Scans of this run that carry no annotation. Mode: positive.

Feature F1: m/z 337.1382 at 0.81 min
<pre>
101.1107: 47
105.0306: 47
105.0734: 38
108.0289: 38
122.0374: 47
122.0990: 35
129.1028: 63
130.0639: 35
134.0947: 35
140.0814: 65
169.0798: 38
195.0606: 50
199.0239: 38
209.0948: 35
226.1549: 100
227.1028: 38
231.1720: 38
239.1327: 35
241.0768: 37
249.1651: 72
272.1706: 47
273.1803: 35
284.6839: 35
295.1777: 47
313.1136: 40
317.0559: 35
319.0310: 42
320.1151: 35
</pre>

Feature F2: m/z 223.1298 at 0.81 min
<pre>
77.8877: 6
82.0895: 7
91.0537: 5
94.0759: 5
95.0625: 5
103.0537: 22
104.0563: 12
120.0806: 100
121.0870: 6
141.9615: 5
144.0778: 5
156.0791: 7
157.0868: 6
178.9993: 6
182.0259: 10
186.9627: 7
192.1006: 7
194.9801: 5
205.1944: 5
207.1031: 5
212.0291: 6
219.1464: 6
221.1259: 5
</pre>

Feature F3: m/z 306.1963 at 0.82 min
<pre>
102.0557: 15
113.0689: 7
116.0354: 7
129.0659: 7
132.1009: 82
133.1019: 8
139.0040: 7
145.0580: 7
147.0752: 75
148.0862: 7
175.0712: 100
176.0783: 13
178.0417: 9
183.1144: 11
201.1253: 16
211.1065: 7
219.1330: 98
229.1200: 29
238.0087: 7
241.1139: 7
243.1429: 8
244.8860: 9
254.9979: 9
266.9818: 8
270.1423: 8
279.1046: 9
282.1456: 7
288.1573: 43
</pre>

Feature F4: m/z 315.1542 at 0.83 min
<pre>
105.0339: 33
106.0499: 4
123.0475: 3
124.0246: 5
130.0549: 5
146.0631: 4
149.0265: 4
149.0595: 100
150.0612: 11
151.0666: 7
157.0868: 4
183.0925: 5
184.1001: 4
190.0832: 5
201.1248: 5
211.1123: 4
214.1072: 4
225.0699: 5
228.0177: 4
230.0760: 5
247.1532: 5
261.1252: 4
273.0522: 4
279.0448: 4
283.1417: 4
285.9725: 4
292.0433: 5
313.3036: 5
</pre>

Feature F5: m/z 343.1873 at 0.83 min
<pre>
105.0339: 41
106.0342: 5
129.0983: 5
144.0802: 4
163.0755: 100
164.0812: 9
165.0819: 5
180.0543: 6
183.0764: 9
196.0645: 5
226.1579: 9
227.1529: 5
233.0775: 5
249.1892: 5
250.1663: 6
255.1500: 5
272.1659: 10
273.1723: 6
274.0882: 5
274.1671: 4
278.1454: 5
309.0771: 5
313.0644: 6
324.1267: 5
339.9655: 4
340.6920: 9
341.1709: 4
341.1995: 12
</pre>

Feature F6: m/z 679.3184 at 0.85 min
<pre>
105.0368: 6
163.0790: 7
179.0020: 5
219.7710: 6
228.1559: 5
273.0885: 6
286.9655: 6
289.0204: 5
300.7620: 6
337.1027: 80
338.1114: 14
342.1174: 5
345.1656: 6
365.1332: 100
365.2814: 4
366.1378: 22
367.1511: 4
383.1454: 4
464.5091: 7
485.0217: 5
490.0265: 5
492.9932: 5
515.1607: 5
519.5022: 5
545.1583: 6
548.9252: 5
608.9753: 5
646.6195: 6
</pre>

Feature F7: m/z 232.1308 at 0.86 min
<pre>
94.0643: 7
95.0607: 9
108.0812: 6
161.1081: 3
188.0437: 3
188.1182: 100
189.1215: 12
190.1243: 5
197.0876: 4
209.0662: 3
</pre>

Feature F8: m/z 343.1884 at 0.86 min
<pre>
78.9566: 6
86.9644: 9
105.0339: 70
110.0720: 6
120.0817: 6
123.0456: 6
153.0904: 5
158.0878: 6
159.0768: 5
163.0757: 100
164.0782: 21
165.0655: 8
183.1550: 6
262.0986: 6
268.0974: 6
272.1664: 5
274.1771: 6
279.1536: 5
282.2859: 5
297.0733: 6
299.0506: 6
303.1356: 6
314.0891: 7
341.1828: 5
343.1902: 6
</pre>

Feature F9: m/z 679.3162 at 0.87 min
<pre>
189.0976: 5
223.1025: 4
336.2219: 4
336.9222: 4
337.1047: 64
338.1075: 20
339.1053: 11
363.8562: 5
365.1356: 100
366.1390: 26
366.2230: 4
367.1383: 8
370.0111: 6
371.1747: 4
391.1374: 5
424.9731: 4
458.0010: 4
478.3145: 5
497.0807: 5
513.4606: 5
523.1066: 4
524.1486: 6
526.0895: 4
537.2992: 5
544.2115: 5
630.1418: 4
645.1337: 4
664.3034: 4
</pre>

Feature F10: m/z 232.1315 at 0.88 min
<pre>
94.0636: 8
95.0600: 11
108.0847: 4
119.0706: 3
131.0727: 5
137.0255: 3
144.1037: 4
151.0724: 3
156.0717: 3
159.0874: 6
160.9948: 4
170.0582: 5
181.0910: 3
188.1172: 100
189.1220: 20
197.0121: 3
206.9412: 3
214.0952: 5
230.0518: 3
</pre>

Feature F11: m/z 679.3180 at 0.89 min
<pre>
110.0699: 6
163.0764: 7
233.1564: 6
241.0830: 7
269.9431: 6
275.1194: 6
337.1031: 67
338.1096: 20
339.1484: 6
340.9964: 6
341.2388: 6
361.0662: 6
362.3027: 7
365.1357: 100
365.2607: 6
366.1416: 31
367.1397: 10
491.0567: 7
494.9063: 6
498.0829: 6
557.9948: 7
560.9907: 6
564.2449: 6
</pre>

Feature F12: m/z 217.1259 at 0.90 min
<pre>
105.0327: 100
116.0397: 56
116.0726: 73
117.0033: 61
117.0766: 61
121.0970: 56
125.0956: 66
126.1125: 56
129.1110: 54
134.0855: 51
137.1046: 49
143.9990: 49
144.0778: 54
151.0064: 54
155.0722: 63
158.0927: 51
160.9873: 51
161.1347: 81
166.1119: 71
174.9718: 59
175.9399: 51
178.9983: 49
194.9444: 51
197.0680: 59
199.1838: 59
201.1176: 59
204.0510: 59
215.0916: 49
</pre>

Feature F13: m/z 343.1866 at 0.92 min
<pre>
90.8601: 9
105.0333: 67
106.0397: 6
109.0688: 6
119.0837: 6
120.1013: 7
130.0843: 6
163.0767: 100
164.0783: 15
165.0798: 6
205.0663: 6
217.0294: 6
227.1268: 6
229.1149: 6
249.1547: 7
258.1573: 6
263.1328: 6
314.1030: 6
331.0971: 6
341.1805: 5
341.2682: 6
</pre>

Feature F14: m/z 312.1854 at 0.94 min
<pre>
77.9983: 5
99.0915: 7
105.0340: 12
110.0741: 6
127.1148: 8
148.8979: 6
149.0598: 100
155.0995: 6
167.0692: 8
175.0338: 6
188.9253: 7
239.1420: 6
242.0956: 6
244.0838: 11
251.1390: 10
266.1472: 25
267.1377: 6
268.1356: 6
268.1689: 7
271.2681: 5
277.1779: 5
285.0016: 6
294.2117: 7
310.1791: 6
</pre>

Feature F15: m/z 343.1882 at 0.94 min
<pre>
103.0512: 5
105.0340: 44
116.0675: 7
137.0348: 6
143.1247: 5
147.0428: 5
149.0605: 5
157.0886: 11
163.0752: 100
163.1475: 5
164.0774: 20
165.0808: 5
217.0733: 5
255.0201: 5
289.1520: 5
291.1605: 5
295.0991: 5
295.1503: 6
298.1365: 6
327.1940: 5
340.3248: 6
</pre>

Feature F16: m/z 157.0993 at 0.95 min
<pre>
97.0712: 78
99.0431: 72
109.0273: 84
109.0966: 59
111.0483: 78
111.0759: 69
116.9778: 63
117.9343: 100
118.9188: 69
127.0812: 63
135.9453: 94
136.1123: 66
137.0247: 94
138.0515: 72
141.0920: 66
</pre>

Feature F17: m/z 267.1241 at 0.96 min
<pre>
95.0866: 45
107.0865: 39
119.0533: 37
122.0419: 44
139.0506: 100
141.0840: 32
147.0452: 42
148.0741: 34
149.0945: 35
151.1481: 58
156.0782: 44
160.9945: 40
164.9761: 39
165.0859: 45
175.0760: 32
181.9991: 39
187.0008: 39
187.1042: 37
193.0719: 34
207.2102: 37
209.1121: 39
225.0908: 39
225.9985: 47
227.1448: 37
227.9996: 35
231.1358: 63
249.1453: 68
265.1415: 92
</pre>

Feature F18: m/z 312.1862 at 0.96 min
<pre>
93.0431: 6
105.0346: 18
105.0714: 5
123.1161: 6
126.0969: 7
133.1019: 7
138.0912: 6
139.0508: 7
149.0588: 100
156.0767: 7
164.0274: 6
184.0731: 7
206.1240: 6
212.0060: 7
227.0620: 8
248.1451: 5
257.1201: 5
266.1472: 43
267.1465: 7
268.1595: 8
271.2682: 6
296.1692: 6
298.1709: 5
310.1784: 7
</pre>

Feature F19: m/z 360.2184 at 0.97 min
<pre>
105.0341: 29
105.0979: 4
110.0678: 7
123.0455: 4
137.0581: 4
149.0605: 4
157.0816: 4
163.0751: 100
164.0784: 19
179.0020: 4
184.1082: 5
202.1271: 4
222.1116: 4
225.0848: 5
225.1087: 4
227.1238: 4
233.0866: 5
267.0792: 4
276.0833: 4
285.0956: 6
304.1194: 4
331.2238: 4
347.1038: 4
350.6691: 4
353.1234: 5
358.1951: 4
</pre>

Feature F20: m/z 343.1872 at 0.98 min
<pre>
105.0324: 64
106.0373: 6
115.0821: 7
116.0697: 5
123.0456: 5
127.1081: 6
137.0558: 6
157.0794: 10
157.1118: 7
158.0852: 6
159.0793: 9
163.0757: 100
164.0803: 19
166.0868: 4
171.0843: 6
173.0875: 6
186.1155: 6
216.8537: 6
226.1166: 4
239.0221: 7
279.1312: 6
291.1911: 5
315.0906: 6
341.1213: 5
341.1581: 6
341.2278: 6
</pre>

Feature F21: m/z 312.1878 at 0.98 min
<pre>
82.0211: 6
100.0459: 7
105.0324: 37
110.0695: 9
124.9941: 7
139.0493: 7
149.0598: 100
150.0575: 8
151.1115: 8
156.0941: 7
168.0962: 7
184.0408: 7
191.1428: 7
199.1025: 7
209.1237: 7
244.0805: 6
254.1379: 5
266.1466: 11
292.1573: 6
295.0958: 9
297.1487: 10
310.1763: 24
312.1924: 10
</pre>

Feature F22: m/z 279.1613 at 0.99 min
<pre>
91.0552: 7
106.0357: 3
107.0509: 5
110.8787: 3
114.0924: 3
115.8770: 3
116.0706: 62
117.0754: 4
119.0479: 7
123.0456: 3
135.9153: 3
136.0753: 100
137.0789: 8
147.0444: 9
152.0565: 4
165.0885: 3
188.0737: 4
190.0915: 3
213.9162: 5
219.0558: 3
234.1139: 3
241.1078: 4
262.1067: 7
263.1122: 3
</pre>

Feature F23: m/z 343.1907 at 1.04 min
<pre>
105.0325: 39
106.0397: 4
134.0510: 6
136.0776: 5
141.0911: 5
160.9909: 6
163.0752: 100
164.0791: 23
165.0757: 5
167.1849: 5
176.1018: 5
185.1630: 5
195.0663: 5
198.0820: 6
199.0937: 8
200.0603: 6
201.9971: 6
207.1100: 6
215.1413: 5
217.0001: 6
223.9616: 5
229.0186: 5
234.9512: 5
247.1408: 7
299.0505: 5
299.1469: 5
324.0797: 6
341.1397: 5
</pre>

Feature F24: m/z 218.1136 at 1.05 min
<pre>
105.0359: 47
106.0643: 27
116.9991: 23
120.0788: 23
133.0721: 26
145.0760: 100
149.1333: 27
153.9921: 23
154.0958: 23
155.1069: 28
156.1512: 23
160.0538: 23
161.9965: 23
165.0859: 23
165.9762: 23
171.0556: 27
172.0856: 25
172.1444: 27
174.1066: 74
181.0843: 26
191.0109: 28
192.0771: 28
194.9940: 28
197.0169: 27
199.0660: 23
201.0684: 26
209.0719: 39
213.0407: 32
</pre>

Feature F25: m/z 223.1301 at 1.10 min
<pre>
103.0527: 25
104.0609: 11
105.0592: 6
117.0701: 5
119.0750: 6
119.8944: 7
120.0808: 64
120.1057: 6
122.0199: 5
127.0700: 5
131.0682: 5
141.9629: 7
149.0654: 6
153.9699: 6
155.1069: 5
159.9683: 5
160.9632: 6
166.0859: 100
167.0867: 13
169.0850: 6
177.1013: 31
178.1013: 10
179.1137: 5
184.9883: 5
185.0456: 6
190.1353: 6
193.0913: 6
205.1005: 5
</pre>

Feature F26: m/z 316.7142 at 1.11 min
<pre>
105.0339: 22
126.0545: 3
133.1042: 4
149.0592: 100
150.0633: 20
155.0648: 4
163.0776: 4
181.0910: 3
186.1182: 3
204.1249: 3
209.1352: 3
223.9051: 3
243.0630: 3
286.0936: 3
295.0446: 3
</pre>

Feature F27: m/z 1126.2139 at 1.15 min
<pre>
146.0597: 18
147.0622: 4
159.0898: 6
188.0710: 87
189.0732: 6
205.0965: 100
206.0999: 10
207.1049: 4
565.9783: 4
677.9965: 4
789.9947: 6
922.0121: 38
923.0068: 12
924.0281: 4
</pre>

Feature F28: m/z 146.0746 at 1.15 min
<pre>
89.0367: 10
92.0505: 6
105.0308: 5
115.0563: 9
116.0548: 6
116.0772: 7
117.0596: 36
118.0649: 73
119.0469: 6
119.0654: 10
120.0796: 6
127.0544: 5
128.0537: 5
128.9508: 5
142.0659: 6
143.0742: 4
144.0469: 5
144.0805: 100
</pre>

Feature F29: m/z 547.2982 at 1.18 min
<pre>
117.0674: 4
118.0646: 23
119.0686: 4
132.0820: 10
141.9474: 4
142.0608: 4
144.0789: 14
146.0595: 38
147.0652: 9
149.0581: 5
156.9897: 4
159.0910: 16
161.0768: 4
170.0600: 7
171.0647: 4
188.0708: 86
189.0721: 15
201.0742: 4
205.0959: 100
206.1008: 18
207.0958: 5
233.0746: 5
256.1360: 4
337.1035: 20
338.1066: 5
342.0071: 4
344.1542: 5
429.4074: 5
</pre>

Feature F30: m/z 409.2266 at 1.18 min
<pre>
117.0617: 9
118.0650: 29
119.0657: 9
130.0639: 6
132.0812: 13
142.0670: 13
143.0730: 6
144.0480: 6
144.0815: 10
145.0829: 5
146.0602: 34
147.0587: 5
159.0961: 7
170.0636: 8
173.0849: 5
188.0699: 100
189.0731: 11
205.0965: 83
206.0992: 34
207.1046: 6
237.0865: 5
245.0635: 5
247.1659: 6
257.1202: 6
262.1341: 5
322.2355: 5
379.1583: 7
387.7669: 5
</pre>

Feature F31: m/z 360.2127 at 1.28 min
<pre>
105.0343: 28
125.0608: 5
130.0503: 4
163.0750: 100
164.0766: 18
188.0627: 5
202.8910: 5
204.0851: 5
211.1151: 5
213.1613: 7
233.0806: 5
244.1273: 4
247.1234: 4
250.0813: 5
267.1604: 5
294.2321: 5
312.1851: 5
317.0700: 5
323.1853: 6
344.1862: 5
</pre>

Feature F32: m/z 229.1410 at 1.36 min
<pre>
116.0682: 3
118.0858: 35
119.0871: 4
138.0914: 7
149.0615: 4
155.1152: 6
183.1135: 100
184.1161: 15
</pre>

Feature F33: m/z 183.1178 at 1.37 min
<pre>
93.0757: 52
97.0321: 66
97.0595: 43
97.9676: 84
111.0274: 50
119.0859: 55
120.0882: 55
123.0456: 100
124.0445: 55
125.0208: 45
125.0586: 48
129.0410: 59
156.1239: 45
161.0542: 59
164.8229: 48
165.0911: 57
167.0332: 59
181.0827: 52
</pre>

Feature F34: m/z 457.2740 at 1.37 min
<pre>
105.0368: 11
118.0881: 8
125.0919: 8
156.1189: 8
163.0739: 8
169.0075: 9
177.0706: 7
183.0334: 8
183.1027: 8
211.1060: 8
212.1012: 7
229.1194: 100
230.1247: 21
230.1604: 7
231.8363: 7
233.0806: 7
239.1236: 8
248.1389: 7
267.0825: 8
281.0746: 8
297.1282: 8
352.1788: 8
357.1477: 8
380.1461: 11
398.1588: 8
425.6783: 9
429.1683: 8
443.1326: 7
</pre>

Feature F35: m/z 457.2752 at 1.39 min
<pre>
110.0740: 9
111.0148: 8
115.0842: 6
118.0861: 20
138.0935: 6
141.0650: 6
157.9077: 7
163.0724: 7
174.0566: 7
183.1098: 17
184.1096: 6
229.1190: 100
230.1208: 15
251.0980: 8
257.9976: 11
282.9744: 7
299.1302: 6
312.0554: 7
313.1382: 10
315.0410: 7
325.1328: 8
329.2039: 8
339.1190: 6
356.1900: 6
400.3969: 6
405.1135: 7
439.1442: 7
455.1838: 13
</pre>

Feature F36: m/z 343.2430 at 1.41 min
<pre>
91.0553: 3
105.0327: 25
106.0341: 7
107.0423: 3
118.0832: 3
163.0752: 67
164.0765: 11
176.1033: 3
181.0854: 5
183.0681: 3
183.0983: 100
184.1013: 16
184.2349: 3
185.1089: 6
186.1099: 3
210.1166: 4
219.0697: 3
229.1086: 4
257.0975: 3
294.1058: 3
300.1894: 4
</pre>

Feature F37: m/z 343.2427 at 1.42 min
<pre>
105.0327: 19
163.0751: 75
164.0785: 11
183.0992: 100
184.1011: 14
299.0880: 4
</pre>

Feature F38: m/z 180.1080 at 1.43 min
<pre>
97.9668: 52
115.0521: 70
118.0724: 50
124.0488: 48
125.0944: 42
131.0885: 48
133.0719: 48
135.0426: 60
139.0718: 50
139.9648: 45
141.0130: 57
141.9590: 100
143.0699: 55
143.1014: 85
147.0415: 48
159.9731: 52
162.0774: 52
165.0909: 50
171.0503: 52
171.0867: 63
172.0813: 57
176.0427: 55
177.0386: 50
</pre>

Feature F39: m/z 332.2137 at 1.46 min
<pre>
105.0331: 38
132.0989: 4
140.0066: 4
148.8346: 5
149.0596: 100
150.0619: 10
159.0766: 8
173.9988: 5
176.1013: 8
179.0363: 4
210.0935: 5
221.0784: 4
238.0238: 5
253.0171: 5
263.0938: 6
269.1528: 6
279.1939: 5
314.1450: 4
316.1534: 4
</pre>

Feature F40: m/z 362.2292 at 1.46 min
<pre>
105.0320: 33
106.0378: 11
123.0432: 6
128.0872: 6
135.1165: 9
163.0745: 100
164.0791: 12
165.0781: 6
170.9879: 6
171.8000: 8
183.0950: 5
187.1470: 5
216.1454: 5
224.1101: 6
234.1469: 6
236.1196: 7
244.1395: 6
245.0655: 6
250.0928: 6
261.0788: 6
272.0638: 6
303.0416: 7
307.1850: 6
327.2081: 8
341.1775: 7
357.1811: 5
</pre>

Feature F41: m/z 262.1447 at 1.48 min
<pre>
95.0832: 8
97.9133: 10
104.0486: 9
115.0515: 19
117.0594: 16
125.0909: 11
127.0743: 10
130.0623: 21
131.0680: 9
132.0794: 22
132.1017: 24
142.0622: 9
143.1090: 18
144.0843: 23
150.0573: 12
155.0151: 9
159.0889: 38
160.0933: 15
162.0809: 9
190.0720: 8
198.1084: 13
203.0799: 14
220.9927: 8
221.0459: 9
225.0756: 8
243.0332: 13
245.0931: 100
246.0930: 12
</pre>

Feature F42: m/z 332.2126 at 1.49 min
<pre>
75.9174: 5
105.0318: 46
106.0373: 5
110.0677: 4
114.0540: 5
139.0741: 5
149.0595: 100
150.0636: 32
159.0769: 19
163.8465: 5
176.0985: 4
185.1617: 5
187.1774: 5
189.0372: 5
203.0579: 4
215.0593: 5
226.0521: 5
227.0397: 5
256.0656: 5
267.0529: 5
290.8820: 4
293.2402: 4
303.0970: 4
311.1496: 6
314.1665: 4
323.1064: 6
</pre>

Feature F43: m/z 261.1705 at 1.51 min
<pre>
119.0337: 6
124.1219: 7
130.0482: 16
132.0532: 6
132.0804: 10
132.1010: 100
133.1054: 11
133.1224: 6
134.0555: 7
142.0444: 7
143.1056: 11
150.0657: 7
159.0932: 11
173.0297: 6
174.0749: 6
197.9285: 6
198.1103: 57
199.1185: 10
214.0953: 6
215.1423: 6
227.1675: 7
239.1110: 7
243.1333: 15
244.1165: 55
245.0674: 6
245.0934: 10
245.1246: 21
259.0620: 8
</pre>

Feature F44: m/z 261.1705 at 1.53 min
<pre>
101.0566: 4
118.0660: 4
120.0772: 4
129.0680: 4
130.0496: 17
130.0797: 5
132.1017: 100
133.1071: 7
136.0495: 4
142.0523: 6
143.1057: 4
152.1078: 5
159.0891: 4
167.0768: 4
170.1180: 4
193.1878: 4
195.0077: 5
198.1122: 40
199.1087: 10
203.0806: 5
210.0964: 5
215.1352: 7
227.0487: 5
243.1302: 4
243.2258: 5
244.1173: 30
245.0876: 8
245.1196: 7
</pre>

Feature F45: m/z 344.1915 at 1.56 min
<pre>
105.0328: 74
106.0357: 11
118.0834: 8
135.0404: 7
141.1194: 7
157.0818: 7
163.0760: 100
163.8797: 9
164.0757: 27
165.0817: 5
190.0832: 8
245.0244: 7
311.1780: 7
329.1499: 10
</pre>

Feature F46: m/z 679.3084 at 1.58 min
<pre>
147.0742: 8
185.0483: 7
213.0611: 6
238.0487: 6
271.1107: 5
299.0093: 5
309.1541: 5
326.2561: 5
337.1030: 83
338.1126: 7
339.1193: 12
361.1710: 5
365.1357: 100
366.1412: 21
367.1335: 5
368.1394: 6
404.8736: 5
424.2315: 6
481.0798: 5
487.1565: 6
490.1277: 5
535.1168: 6
573.1703: 6
</pre>

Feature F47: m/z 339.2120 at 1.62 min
<pre>
109.0647: 3
117.0012: 3
123.0411: 3
137.0650: 3
142.1274: 3
181.0835: 42
182.0788: 4
183.0966: 4
191.0493: 3
196.0143: 3
215.1354: 3
235.0334: 5
239.2404: 3
283.0328: 3
321.1100: 5
337.1036: 100
337.1553: 3
</pre>

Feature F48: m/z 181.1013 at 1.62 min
<pre>
91.0535: 25
97.9685: 100
98.9686: 28
105.0286: 25
113.9613: 52
118.9383: 33
119.0837: 27
121.1079: 37
123.0433: 41
123.0810: 21
125.0557: 36
135.0773: 31
136.0775: 27
138.0328: 29
139.0790: 25
141.8597: 28
141.9557: 95
144.0587: 25
147.0443: 41
150.0501: 49
151.0455: 39
159.9718: 29
160.0714: 29
165.0940: 32
</pre>

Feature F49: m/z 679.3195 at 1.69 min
<pre>
77.9105: 4
197.1014: 5
200.0040: 4
211.0660: 4
237.0250: 5
249.1106: 5
259.0877: 5
261.0372: 5
280.2150: 4
293.1189: 5
319.0060: 4
337.1039: 49
338.1074: 22
339.1153: 4
341.2864: 4
365.1341: 100
366.1364: 25
367.1410: 5
370.0873: 4
418.1022: 5
499.5393: 4
505.1320: 5
522.9926: 4
529.7622: 4
556.6287: 5
578.1011: 4
618.8176: 4
636.5814: 4
</pre>

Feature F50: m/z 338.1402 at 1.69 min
<pre>
113.0710: 59
121.0510: 74
177.0466: 56
178.0640: 56
181.0833: 100
183.0972: 49
197.0874: 67
201.1585: 54
206.0582: 54
212.1998: 51
223.1142: 59
232.1524: 51
241.0242: 54
269.8352: 49
275.1193: 51
293.0668: 54
294.2321: 56
295.0887: 54
311.1533: 49
317.1797: 72
319.1339: 54
321.1023: 72
336.2342: 56
</pre>

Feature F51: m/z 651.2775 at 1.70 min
<pre>
178.9991: 5
243.0317: 5
269.0061: 7
271.0711: 5
275.1357: 5
285.1223: 5
293.0974: 6
295.0716: 5
305.7198: 8
315.0903: 5
319.1160: 5
325.1075: 5
335.9226: 6
337.1034: 100
338.1090: 24
339.1106: 13
365.1313: 5
416.0758: 5
420.1578: 5
432.0354: 5
471.1486: 6
474.8285: 6
480.5823: 6
487.1296: 5
573.1588: 5
609.3180: 5
636.7518: 7
648.0706: 5
</pre>

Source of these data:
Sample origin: Homo sapiens
Acquired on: maXis
Study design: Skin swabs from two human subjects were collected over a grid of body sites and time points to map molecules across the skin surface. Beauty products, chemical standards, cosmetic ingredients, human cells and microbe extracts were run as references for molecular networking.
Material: skin swab
Study: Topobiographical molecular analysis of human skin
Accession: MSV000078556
